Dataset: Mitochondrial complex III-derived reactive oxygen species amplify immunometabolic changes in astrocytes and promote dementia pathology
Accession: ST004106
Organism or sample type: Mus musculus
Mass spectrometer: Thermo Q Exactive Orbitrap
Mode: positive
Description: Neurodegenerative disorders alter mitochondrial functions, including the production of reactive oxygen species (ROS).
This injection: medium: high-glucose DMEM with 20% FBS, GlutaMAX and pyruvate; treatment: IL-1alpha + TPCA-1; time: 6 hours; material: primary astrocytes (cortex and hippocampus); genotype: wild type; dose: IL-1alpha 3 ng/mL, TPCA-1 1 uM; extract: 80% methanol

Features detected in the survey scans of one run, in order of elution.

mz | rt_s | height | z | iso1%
424.101 | 911 | 2.7e5 | 1 | 18
218.149 | 911 | 3.7e4 | - | -
164.930 | 912 | 9.2e4 | - | -
446.083 | 912 | 4.9e4 | - | -
452.011 | 912 | 3.6e4 | - | -
434.984 | 913 | 9.1e4 | - | -
412.894 | 913 | 4.3e4 | - | -
262.906 | 915 | 1.3e5 | - | -
220.925 | 915 | 4.5e4 | - | -
779.790 | 915 | 4.3e4 | - | -
128.953 | 915 | 3.4e4 | - | -
322.965 | 916 | 6.7e4 | - | -
372.034 | 919 | 1.2e5 | - | -
247.003 | 919 | 4.4e4 | - | -
284.959 | 919 | 4.3e4 | - | -
243.983 | 920 | 1.2e5 | 1 | 16
183.974 | 920 | 1.2e5 | - | -
466.111 | 920 | 8.1e4 | - | -
275.977 | 920 | 3.5e4 | - | -
487.212 | 921 | 5.1e4 | - | -
643.942 | 923 | 2.3e5 | 1 | 25
545.964 | 923 | 1.3e5 | 1 | 31
741.919 | 923 | 8.0e4 | 1 | 37
266.966 | 923 | 3.5e4 | - | -
563.976 | 924 | 3.4e5 | 1 | 21
586.992 | 924 | 1.7e5 | 1 | 26
562.992 | 924 | 1.3e5 | - | -
581.003 | 924 | 9.1e4 | 1 | 22
665.924 | 924 | 7.8e4 | 1 | 25
763.901 | 924 | 6.9e4 | 1 | 32
585.958 | 924 | 4.9e4 | - | -
714.725 | 924 | 4.3e4 | - | -
545.980 | 925 | 9.1e4 | - | -
264.053 | 927 | 5.4e4 | - | -
347.141 | 928 | 5.1e4 | - | -
247.093 | 929 | 1.5e5 | - | -
325.160 | 930 | 3.6e5 | - | -
358.029 | 930 | 5.2e4 | - | -
341.002 | 932 | 1.4e5 | - | -
105.074 | 933 | 5.9e4 | - | -
692.070 | 934 | 4.9e4 | - | -
790.047 | 934 | 4.3e4 | - | -
670.102 | 936 | 7.4e4 | - | -
118.082 | 936 | 5.6e4 | - | -
484.994 | 936 | 5.5e4 | - | -
779.607 | 937 | 5.1e4 | - | -
326.163 | 937 | 4.6e4 | - | -
174.123 | 937 | 4.5e4 | - | -
463.011 | 938 | 1.1e5 | - | -
130.079 | 938 | 6.8e4 | - | -
189.134 | 939 | 1.1e5 | - | -
142.086 | 939 | 4.4e4 | - | -
487.108 | 939 | 3.9e4 | - | -
251.085 | 942 | 1.1e5 | - | -
130.080 | 942 | 9.6e4 | - | -
120.102 | 942 | 6.6e4 | - | -
130.082 | 943 | 1.0e5 | - | -
603.023 | 943 | 9.6e4 | - | -
151.096 | 943 | 8.2e4 | - | -
291.112 | 943 | 5.8e4 | - | -
186.185 | 943 | 5.1e4 | - | -
399.143 | 943 | 5.1e4 | - | -
405.008 | 944 | 2.9e5 | - | -
581.040 | 944 | 8.7e4 | - | -
112.075 | 944 | 7.2e4 | - | -
230.103 | 944 | 4.5e4 | - | -
535.110 | 944 | 4.3e4 | - | -
154.086 | 944 | 3.7e4 | - | -
727.145 | 946 | 3.4e5 | 1 | 30
422.035 | 946 | 1.8e5 | - | -
749.127 | 946 | 1.3e5 | 1 | 25
267.071 | 946 | 1.2e5 | - | -
146.165 | 946 | 9.8e4 | - | -
340.189 | 946 | 7.9e4 | - | -
101.107 | 946 | 7.9e4 | - | -
231.100 | 946 | 6.2e4 | - | -
533.122 | 946 | 6.0e4 | - | -
857.369 | 946 | 5.4e4 | - | -
316.189 | 946 | 4.8e4 | - | -
413.176 | 946 | 4.5e4 | - | -
140.107 | 946 | 3.9e4 | - | -
413.163 | 947 | 2.6e5 | 1 | 24
308.217 | 947 | 1.9e5 | - | -
511.138 | 947 | 1.1e5 | - | -
873.250 | 947 | 8.6e4 | - | -
149.023 | 947 | 4.6e4 | - | -
415.151 | 947 | 4.1e4 | - | -
172.169 | 947 | 3.7e4 | - | -
317.184 | 947 | 3.4e4 | - | -
293.217 | 948 | 4.1e5 | 1 | 12
147.120 | 948 | 2.5e5 | - | -
337.169 | 948 | 7.3e4 | - | -
102.091 | 948 | 6.4e4 | - | -
329.068 | 948 | 4.7e4 | - | -
151.086 | 948 | 4.4e4 | - | -
136.021 | 948 | 3.9e4 | - | -
191.076 | 949 | 3.2e5 | - | -
315.187 | 949 | 2.2e5 | - | -
131.083 | 949 | 7.2e4 | - | -
74.023 | 949 | 5.2e4 | - | -
